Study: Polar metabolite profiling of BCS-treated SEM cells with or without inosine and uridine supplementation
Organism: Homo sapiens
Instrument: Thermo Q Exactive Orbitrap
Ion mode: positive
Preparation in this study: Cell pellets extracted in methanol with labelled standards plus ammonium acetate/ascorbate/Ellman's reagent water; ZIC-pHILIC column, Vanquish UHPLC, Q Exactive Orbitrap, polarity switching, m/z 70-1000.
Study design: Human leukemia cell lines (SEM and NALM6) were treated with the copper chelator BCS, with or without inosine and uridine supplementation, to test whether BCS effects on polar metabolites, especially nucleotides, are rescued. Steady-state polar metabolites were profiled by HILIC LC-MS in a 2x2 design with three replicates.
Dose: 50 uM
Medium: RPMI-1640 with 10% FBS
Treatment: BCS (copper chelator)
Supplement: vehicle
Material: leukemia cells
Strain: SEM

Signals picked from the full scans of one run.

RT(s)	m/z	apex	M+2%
217	192.138	8.9e4	-
217	90.218	8.8e4	-
217	815.695	8.7e4	-
218	445.726	1.9e5	-
218	271.092	1.4e5	-
218	254.108	1.1e5	-
218	322.294	8.5e4	-
219	414.028	4.1e5	-
219	87.399	2.0e5	-
219	87.511	1.1e5	-
219	86.060	1.1e5	-
219	720.553	9.4e4	-
219	818.928	9.0e4	-
220	304.299	4.3e5	-
220	310.310	1.0e5	-
220	433.329	9.1e4	-
220	232.081	7.7e4	-
220	350.305	7.6e4	-
221	90.108	2.2e5	-
221	172.060	1.9e5	-
221	90.547	1.2e5	-
221	297.135	1.1e5	-
221	160.097	9.7e4	-
221	282.190	7.9e4	-
222	150.112	5.4e5	-
222	606.872	1.3e5	-
222	72.050	1.2e5	-
222	280.162	1.1e5	-
222	820.620	1.1e5	-
222	239.175	8.8e4	-
222	732.585	8.8e4	-
222	214.071	6.7e4	-
223	844.434	2.6e5	-
223	146.117	1.5e5	-
225	143.082	5.3e5	-
225	281.099	1.5e5	-
225	822.635	7.7e4	-
226	158.118	3.2e5	-
226	84.620	1.3e5	-
226	184.006	1.2e5	-
226	124.039	7.3e4	-
227	162.076	2.9e5	-
227	90.108	2.4e5	-
227	562.058	1.4e5	-
227	422.337	1.4e5	-
227	176.122	1.3e5	-
227	681.482	1.1e5	-
227	190.086	9.7e4	-
227	830.906	9.6e4	-
227	353.325	9.3e4	-
227	274.274	7.5e4	-
228	255.043	4.9e5	-
228	150.128	1.8e5	-
228	137.059	1.2e5	-
228	123.100	1.1e5	-
228	220.123	1.0e5	-
228	752.516	1.0e5	-
228	111.055	8.9e4	-
228	140.082	8.3e4	-
228	141.066	8.2e4	-
228	336.311	6.3e4	-
229	83.060	5.7e5	-
229	131.049	1.7e5	-
229	152.107	1.1e5	-
229	506.256	9.6e4	-
229	152.047	9.0e4	-
230	158.090	2.2e5	-
230	72.050	1.2e5	-
230	305.269	1.0e5	-
230	114.073	9.6e4	-
231	199.116	1.1e5	-
231	129.066	8.3e4	-
231	419.112	8.2e4	-
231	144.175	7.8e4	-
231	207.113	6.8e4	-
231	163.148	6.8e4	-
233	111.081	3.3e5	-
233	604.058	1.3e5	-
233	147.092	1.1e5	-
233	269.211	7.7e4	-
234	290.058	5.5e5	-
234	414.237	4.4e5	-
234	176.105	1.7e5	-
234	90.547	1.3e5	-
234	445.733	1.2e5	-
234	407.001	1.1e5	-
234	445.176	1.1e5	-
234	186.222	9.8e4	-
234	112.039	9.7e4	-
234	175.116	9.4e4	-
234	290.240	9.1e4	-
234	665.464	8.9e4	-
234	284.331	8.8e4	-
234	322.294	8.1e4	-
234	176.052	8.1e4	-
234	413.927	7.0e4	-
234	256.227	6.8e4	-
234	199.144	6.8e4	-
234	704.521	6.7e4	-
234	276.144	6.2e4	-
